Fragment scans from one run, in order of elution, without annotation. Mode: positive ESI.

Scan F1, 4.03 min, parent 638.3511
123.0916 31
133.0845 62
215.1257 100
370.9222 31
397.2572 36
544.6749 31
634.8829 31
635.3480 69
635.4125 37
636.3508 50

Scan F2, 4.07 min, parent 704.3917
379.2053 13
401.1579 11
532.8919 12
550.0752 11
565.5532 12
581.4530 12
644.0120 36
701.3777 27
702.4173 16
704.3895 100

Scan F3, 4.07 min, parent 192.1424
119.0485 100
120.0493 15
140.9808 14
150.9857 19
165.0898 13
167.9791 15

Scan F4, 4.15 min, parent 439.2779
268.8885 1
285.1445 2
323.1350 2
331.9714 2
419.2340 2
423.1053 2
437.0634 2
437.2156 2
437.3227 1
439.2778 100

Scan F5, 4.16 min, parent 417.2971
90.0534 11
149.0103 13
254.2481 16
282.2455 12
292.2194 14
310.2364 100
311.2427 17
328.2527 11
399.2982 18
415.2318 12

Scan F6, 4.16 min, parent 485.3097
87.0441 24
215.0656 9
243.0582 9
321.0910 10
363.1999 9
382.1052 10
441.2165 10
447.0430 9
482.2666 11
485.3061 100

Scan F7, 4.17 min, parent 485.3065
102.0683 6
139.0406 6
246.0045 9
253.0422 9
328.0646 9
328.0998 6
434.2973 6
448.3199 6
483.2529 6
485.3091 100

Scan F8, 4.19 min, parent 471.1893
171.1028 13
209.0505 14
227.0615 39
245.0721 14
253.0930 13
301.0966 23
433.2442 13
468.2283 17
469.2798 14
471.1940 100

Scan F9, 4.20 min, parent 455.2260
102.9728 4
110.9768 5
171.0618 5
196.0493 5
378.1038 5
380.1185 5
417.2595 4
445.2188 6
452.2784 6
455.2290 100

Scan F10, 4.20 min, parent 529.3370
87.0408 6
133.0892 5
169.1331 5
213.1122 6
273.1784 5
295.1230 5
523.1608 5
527.2574 5
527.2906 6
529.3347 100

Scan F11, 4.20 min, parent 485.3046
85.0643 10
89.0636 11
188.9543 9
199.0400 11
227.1299 14
279.1062 13
406.1558 10
456.0084 10
483.2606 32
485.3077 100

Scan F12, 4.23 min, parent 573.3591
95.0800 7
97.0668 7
123.0444 7
473.2854 6
499.9918 8
500.2172 8
523.4960 7
543.1859 7
571.2920 14
573.3644 100

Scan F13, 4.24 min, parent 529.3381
135.0832 9
209.0788 9
211.1674 9
253.1401 13
314.9640 10
373.0551 11
410.2498 11
527.2870 14
527.3254 10
529.3355 100

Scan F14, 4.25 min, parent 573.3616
211.0948 5
220.8019 5
313.2077 5
316.1256 5
317.1398 4
530.2905 5
571.2978 6
571.3644 11
571.4318 4
573.3629 100

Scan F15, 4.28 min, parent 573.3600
89.0598 19
172.9426 9
175.0869 9
223.0569 11
428.2206 11
441.6720 13
545.8046 10
569.9722 11
571.2930 11
573.3617 100

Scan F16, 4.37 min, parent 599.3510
89.0607 16
139.1096 17
199.1319 12
267.0769 10
313.1689 14
395.1585 10
509.2938 14
596.3433 45
596.8316 17
599.3488 100

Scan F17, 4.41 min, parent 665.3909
347.1349 9
382.1571 11
384.0091 9
476.9019 9
571.3444 12
622.0241 10
662.3864 20
662.8698 14
663.3739 15
665.3912 100

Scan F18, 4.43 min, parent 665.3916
287.0353 12
315.0677 14
342.0646 11
346.1468 13
349.1364 13
453.2463 12
525.2897 13
662.3811 17
663.3823 17
665.3869 100

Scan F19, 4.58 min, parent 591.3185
131.0678 15
133.0806 14
215.1270 13
310.0658 12
400.6935 14
409.1753 15
551.3155 14
588.3373 15
588.8089 17
591.3175 100

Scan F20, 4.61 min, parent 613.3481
216.1304 60
277.0944 62
299.2261 58
339.1396 58
429.2171 63
436.2016 69
523.3023 69
598.9890 69
610.3342 100
611.8371 63

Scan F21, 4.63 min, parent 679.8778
125.0980 30
195.0998 33
215.1275 75
368.0493 37
477.5052 34
576.3164 32
676.8881 50
677.3451 45
677.4055 61
679.8712 100

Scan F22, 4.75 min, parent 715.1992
165.0548 23
187.0371 100
188.0412 15
205.0475 86
206.0511 7
369.0945 48
370.0951 8
387.1000 5
403.0734 3
567.1178 4

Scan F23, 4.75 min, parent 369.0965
133.1008 8
136.1145 8
165.0553 23
187.0370 100
205.0460 98
206.0491 11
223.0622 17
263.8034 8
285.1276 8
359.0131 9

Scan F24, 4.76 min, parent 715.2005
165.0544 21
166.0573 3
187.0368 100
188.0406 12
205.0473 88
206.0472 7
223.0592 5
369.0948 56
370.1007 9
387.1031 6

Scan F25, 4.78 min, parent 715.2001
165.0546 27
187.0368 100
188.0399 10
205.0475 83
206.0506 7
223.0583 5
369.0956 58
370.0948 11
387.1010 5
403.0622 3

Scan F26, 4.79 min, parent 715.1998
165.0545 29
187.0370 100
188.0398 11
205.0472 74
206.0527 7
223.0584 5
369.0950 79
370.0974 12
387.1021 6
549.1011 3

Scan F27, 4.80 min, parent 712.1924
165.0550 82
166.0596 12
187.0370 99
188.0401 5
205.0474 100
223.0605 11
369.0934 64
370.1003 8
387.1045 6
567.1165 6

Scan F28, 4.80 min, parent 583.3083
165.0556 23
377.0961 7
421.0884 6
475.9673 5
477.1084 5
496.0356 5
580.3485 6
580.7737 5
581.3578 5
583.3157 100

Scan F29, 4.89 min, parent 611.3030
107.0902 77
126.0041 77
329.1724 82
403.8783 84
423.2154 84
507.8722 75
546.2618 80
578.4712 80
608.3876 100
609.3102 77

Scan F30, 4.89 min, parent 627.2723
227.1264 10
228.1763 10
246.9362 10
267.9399 10
271.9360 12
283.0774 11
305.0925 11
624.0360 100
625.0317 14
627.2786 38

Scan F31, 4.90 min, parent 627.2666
213.1088 10
227.1282 19
247.9470 11
256.9720 10
439.1620 16
440.1613 10
609.1405 10
624.0345 100
625.0441 17
625.3312 25

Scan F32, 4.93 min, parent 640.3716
97.0980 27
123.0440 42
133.0835 27
212.1215 27
225.0221 24
453.3322 24
479.2262 32
558.8190 26
571.6873 24
640.3687 100

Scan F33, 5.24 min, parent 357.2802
95.0865 28
135.1176 18
167.1089 10
175.1541 13
209.1503 17
261.1814 10
263.0806 15
278.1673 11
355.2827 16
357.2821 100

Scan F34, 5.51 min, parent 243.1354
83.0866 7
126.1347 7
170.0126 5
192.9923 9
227.9521 6
228.1343 11
241.0660 6
243.1369 100

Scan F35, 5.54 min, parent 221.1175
147.0820 9
163.0836 11
165.0971 9
175.0707 9
177.0535 10
178.0770 10
190.1072 9
210.1190 11
213.7654 8
221.1184 100

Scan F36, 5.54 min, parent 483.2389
178.1044 9
203.1096 13
221.0723 9
221.1171 100
222.1169 16
229.1093 10
243.1665 12
263.1323 9
419.1836 10
481.2834 15

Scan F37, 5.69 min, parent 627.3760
215.1003 10
217.1089 8
411.1880 9
433.0391 10
619.6314 9
622.0286 9
624.0344 100
625.0345 25
625.3692 19
627.3828 38

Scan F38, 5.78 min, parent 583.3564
124.0512 9
155.1376 9
307.3179 10
481.2689 10
497.2184 10
558.6464 11
580.3594 47
581.3306 14
581.8348 16
583.3495 100

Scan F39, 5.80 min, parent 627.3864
245.9292 16
307.2680 23
332.9153 11
345.2133 12
477.9891 12
624.0272 100
625.0373 22
625.3588 23
625.4084 14
627.3796 71

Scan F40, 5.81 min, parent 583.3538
123.0448 10
151.1105 13
309.9597 11
432.2552 14
546.2789 13
580.3513 12
580.4185 11
580.8449 34
581.3484 16
583.3538 100

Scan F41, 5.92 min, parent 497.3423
81.0670 11
184.0735 49
237.0808 11
279.9593 11
307.2625 16
390.9381 14
491.7669 13
494.2976 24
495.2893 16
497.3383 100

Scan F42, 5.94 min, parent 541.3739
133.0871 10
396.6649 10
473.5125 11
508.4559 10
516.0163 10
538.3237 28
538.8227 18
539.2943 16
539.3317 36
541.3703 100

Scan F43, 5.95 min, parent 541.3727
272.3250 11
488.5241 9
521.2496 10
524.1810 10
538.3392 16
538.8179 24
539.3252 23
539.3555 14
539.8225 9
541.3715 100

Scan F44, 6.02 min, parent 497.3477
184.0700 34
255.0088 7
261.2169 8
275.1332 7
344.9993 7
479.3087 8
494.2968 11
494.7928 8
495.3221 7
497.3475 100

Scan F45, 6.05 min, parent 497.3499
123.0409 9
184.0749 17
227.2094 9
229.0228 9
357.2758 8
376.1955 9
389.1705 7
495.2880 9
495.3289 8
497.3487 100

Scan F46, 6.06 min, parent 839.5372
295.1326 8
303.1226 8
395.1757 11
406.2400 10
580.6143 10
588.3187 8
669.3329 8
836.5635 15
837.5356 11
839.5344 100

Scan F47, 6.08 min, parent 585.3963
259.1696 6
301.1452 9
309.1062 5
355.0356 6
391.1323 6
431.6928 5
541.2009 6
581.8390 5
583.2464 6
585.3986 100

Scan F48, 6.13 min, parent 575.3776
93.0711 6
163.0276 6
227.1264 8
229.1407 6
331.1957 8
348.0632 6
411.2688 8
573.3503 8
573.8510 10
575.3716 100

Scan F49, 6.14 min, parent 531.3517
133.0866 12
201.1507 8
223.0205 7
369.1805 9
457.2770 9
477.1635 8
487.2274 8
514.3595 8
529.3149 23
531.3526 100

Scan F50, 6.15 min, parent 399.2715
133.9740 10
275.0824 12
291.9330 11
307.9490 7
356.9921 9
357.2028 12
366.9927 19
376.0834 10
387.0019 9
399.2724 100

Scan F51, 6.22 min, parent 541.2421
221.1142 60
235.1298 14
239.1268 16
263.1279 68
285.1081 26
291.1058 20
301.0793 21
337.0926 16
355.1075 67
539.3522 100

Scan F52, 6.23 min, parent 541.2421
163.0770 7
221.1160 23
222.1179 8
243.0990 13
263.1279 22
285.1093 13
337.1085 7
355.1024 8
539.1993 13
539.3546 100

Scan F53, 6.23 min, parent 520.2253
221.1161 19
239.1220 6
243.0985 30
261.1073 16
263.1293 28
285.1111 100
286.1119 13
303.1154 10
355.1048 15
517.8201 6

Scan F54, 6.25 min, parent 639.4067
189.0866 7
193.1210 6
283.0847 6
342.2625 7
492.1754 7
537.1633 11
553.2845 8
555.1646 8
637.3864 7
639.4132 100

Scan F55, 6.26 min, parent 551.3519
147.0819 3
176.0999 3
215.0785 4
251.1364 3
254.1357 4
357.2447 4
488.3230 4
535.8180 4
549.3379 7
551.3544 100

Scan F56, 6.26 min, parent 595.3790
87.0432 5
123.1144 6
174.0537 6
175.0280 6
184.0755 9
252.1927 5
265.1039 5
302.1170 6
564.2880 6
595.3807 100

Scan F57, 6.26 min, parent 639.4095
123.0410 6
184.0726 10
205.9539 5
300.3706 6
315.1800 8
370.8707 5
524.2870 5
558.0515 5
605.2942 5
639.4109 100

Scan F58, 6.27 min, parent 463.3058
123.0478 10
199.0246 9
213.1179 9
249.1009 8
268.3022 8
287.2772 9
309.0312 8
409.8556 9
461.2990 7
463.3024 100

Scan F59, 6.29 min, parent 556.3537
89.0593 10
124.0788 9
133.0900 8
140.9856 8
254.1469 11
272.1178 7
341.2088 7
553.3370 12
553.3735 9
556.3500 100

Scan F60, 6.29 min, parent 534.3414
83.0850 8
89.0587 12
155.1032 10
155.1428 8
193.0222 9
243.1547 9
338.0128 9
531.3868 14
531.8417 9
534.3375 100

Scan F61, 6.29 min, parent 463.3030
199.1016 9
207.0085 7
215.0168 10
268.3143 9
329.6849 9
368.1811 9
393.2166 14
447.8032 9
461.2934 12
463.2987 100

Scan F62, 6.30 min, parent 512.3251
85.1025 5
89.0591 11
133.0861 5
177.1183 6
257.1796 5
299.1572 6
344.0959 6
509.3353 12
509.8087 8
512.3229 100

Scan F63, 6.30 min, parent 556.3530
89.0590 6
189.0450 9
371.2214 11
503.9631 6
535.3261 7
553.3393 12
553.3736 9
553.8336 10
554.3356 7
556.3486 100

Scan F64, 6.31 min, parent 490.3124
87.0417 3
133.0885 6
155.1080 3
334.2183 3
487.3653 5
487.8045 4
487.8491 3
488.3300 3
488.3556 3
490.3117 100

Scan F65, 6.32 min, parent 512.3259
85.1019 17
89.0592 11
155.1011 14
270.0405 10
281.3055 10
385.2359 9
509.2657 9
509.3148 24
509.8224 19
512.3227 100

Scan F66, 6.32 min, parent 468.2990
89.0595 10
125.0911 4
133.0871 7
155.1044 5
199.1329 4
232.1315 4
407.1902 4
453.1193 4
465.8022 11
468.2996 100

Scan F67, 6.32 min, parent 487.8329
83.0869 54
102.0666 100
133.0867 74
166.0921 91
177.1106 68
294.2128 85
427.1674 65
485.3425 66
485.3818 83
486.3000 51

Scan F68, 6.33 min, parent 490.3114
89.0586 7
155.0977 6
177.1123 5
395.2293 7
471.3300 6
487.3621 11
487.7820 7
487.8121 7
488.3496 7
490.3098 100

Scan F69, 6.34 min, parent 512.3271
89.0597 8
133.0835 8
155.1010 7
166.1091 7
254.1414 11
263.1410 7
496.7966 7
500.8279 9
510.3542 9
512.3279 100

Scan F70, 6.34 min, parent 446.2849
80.0558 3
89.0580 6
133.0865 3
177.1127 5
435.2917 3
443.2737 3
443.3395 4
443.7766 5
444.3389 4
446.2859 100

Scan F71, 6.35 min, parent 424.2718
133.0829 10
164.1060 4
170.1970 5
210.1165 7
224.9692 5
287.0693 5
335.0693 5
397.7235 5
422.2798 5
424.2721 100

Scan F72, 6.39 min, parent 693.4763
184.0715 1
377.2243 1
420.9085 1
435.3352 1
474.8730 1
519.3416 1
690.4132 1
691.3680 2
691.5345 1
693.4765 100

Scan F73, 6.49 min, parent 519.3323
89.0598 6
188.1055 2
221.1387 3
404.9576 2
450.7456 2
468.5091 2
480.1719 2
505.9421 3
517.3716 100
519.3325 43

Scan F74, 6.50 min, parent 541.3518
145.0208 5
189.1591 5
233.9909 6
273.1651 6
312.1923 5
516.8161 5
538.8329 5
539.2657 5
539.3588 7
541.3467 100

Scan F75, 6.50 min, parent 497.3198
89.0590 14
105.0679 7
125.0584 8
186.1211 8
221.1324 8
243.0123 7
301.2767 7
415.2637 7
483.3047 8
497.3247 100

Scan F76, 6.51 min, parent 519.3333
207.1413 5
214.9650 6
325.2629 5
363.1300 4
364.2954 4
512.9128 5
516.8555 6
517.3221 6
517.3705 100
519.3320 65

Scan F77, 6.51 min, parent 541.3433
155.0995 5
167.0114 6
177.1143 5
202.0732 5
232.1277 6
323.2316 5
370.2431 5
435.0926 5
522.2200 5
541.3460 100

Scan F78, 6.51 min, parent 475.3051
89.0596 7
90.0732 4
125.1380 5
249.0387 4
283.1056 4
306.0621 4
365.1812 5
472.8048 7
473.3442 100
475.3094 40

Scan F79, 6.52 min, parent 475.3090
89.0577 9
133.0889 16
147.0323 7
176.1255 6
325.2753 12
425.4077 6
464.3250 8
472.1342 6
473.3409 100
475.3074 94

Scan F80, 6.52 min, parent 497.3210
89.0603 14
140.0729 7
263.1253 10
327.2043 9
341.0284 8
494.3248 13
494.8133 10
494.9774 12
495.3232 15
497.3201 100

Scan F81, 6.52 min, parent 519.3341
89.0603 5
157.1189 4
243.1059 4
258.2570 4
473.1004 4
476.2982 4
516.8250 4
516.8567 5
517.3711 36
519.3334 100

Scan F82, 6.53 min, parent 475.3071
188.1078 8
196.0901 8
237.1673 9
328.9184 8
400.7649 11
472.2963 15
472.8217 8
473.1880 13
473.3405 100
475.3061 95

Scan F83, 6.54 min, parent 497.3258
89.0578 12
149.1376 5
237.0343 4
283.1972 4
287.1980 5
320.1906 4
494.3080 9
494.7856 4
495.3241 9
497.3190 100

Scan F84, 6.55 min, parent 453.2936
85.0979 7
87.0540 6
179.1078 9
249.0821 7
251.0866 6
291.2145 7
410.2220 6
416.2741 6
451.2851 8
453.2910 100

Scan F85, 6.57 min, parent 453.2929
128.0457 4
174.0621 6
177.1037 6
221.1359 5
271.1418 5
307.2209 4
362.2242 5
423.7113 4
448.0537 5
453.2947 100

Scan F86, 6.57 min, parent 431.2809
89.0583 14
127.1403 12
128.0863 8
177.1089 14
180.1493 9
199.1131 8
237.1006 9
277.0991 11
429.3210 33
431.2809 100

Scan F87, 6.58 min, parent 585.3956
89.0631 8
175.0827 7
193.0620 6
225.0503 6
239.0926 6
279.7014 6
564.3453 5
583.3618 10
583.4039 5
585.3874 100

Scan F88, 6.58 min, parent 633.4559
89.0573 6
261.1515 8
288.9565 7
453.5553 7
469.7765 8
510.6966 8
608.0541 7
630.4274 28
631.4282 27
633.4589 100

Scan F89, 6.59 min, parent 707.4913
184.0724 2
307.2709 1
483.2709 1
645.0042 2
646.0276 1
650.2142 1
704.4558 2
705.3868 2
705.4334 3
707.4931 100

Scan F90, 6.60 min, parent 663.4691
137.0498 3
184.0709 4
209.1772 3
355.2307 3
438.0301 2
531.2198 3
622.0301 4
648.3592 3
661.4341 5
663.4656 100

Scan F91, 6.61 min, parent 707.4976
184.0699 2
267.1699 3
344.1877 2
347.9044 2
644.0031 5
645.0085 2
651.4737 2
692.4052 2
705.5391 2
707.4938 100

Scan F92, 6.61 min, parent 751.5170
181.1189 2
275.0967 2
298.1628 2
618.7995 2
748.4537 2
748.5470 2
749.0995 3
749.4476 3
749.5415 2
751.5157 100

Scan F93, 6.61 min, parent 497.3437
89.0599 89
133.0876 98
195.1072 72
265.1656 100
307.2176 79
338.1743 62
371.6980 68
395.7200 62
494.3044 79
495.3638 89

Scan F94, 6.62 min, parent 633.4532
133.0872 5
159.1185 3
197.1390 3
333.1904 3
604.8712 3
629.9066 4
630.4316 6
630.8788 3
631.4200 11
633.4551 100

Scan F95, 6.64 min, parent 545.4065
89.0596 5
123.1078 4
133.0852 6
145.1112 4
163.0784 5
344.2073 4
374.7668 5
508.3377 5
543.3736 10
545.3991 100

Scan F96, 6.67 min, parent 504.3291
89.0608 20
169.1906 11
177.1128 9
301.2174 9
501.3346 18
501.3796 100
501.8232 9
502.3214 9
502.3768 36
504.3286 76

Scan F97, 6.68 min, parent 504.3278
85.1008 7
89.0587 6
133.0849 5
317.3000 5
324.2738 5
475.2980 6
501.3795 47
502.3440 8
502.3850 23
504.3267 100

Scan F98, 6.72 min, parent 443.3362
138.0646 2
149.1348 2
181.1948 1
218.1991 1
222.1228 1
243.1598 2
281.2395 2
346.2529 1
426.4185 2
443.3351 100

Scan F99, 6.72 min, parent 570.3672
89.0590 5
113.1315 6
133.0851 5
133.1039 3
177.1112 3
413.3854 3
554.4388 6
559.8846 3
568.3877 3
570.3647 100

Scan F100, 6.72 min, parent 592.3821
89.0582 13
177.1102 5
188.1042 6
271.0221 5
515.3780 6
569.3192 7
574.0099 5
589.4271 86
590.4296 32
592.3793 100
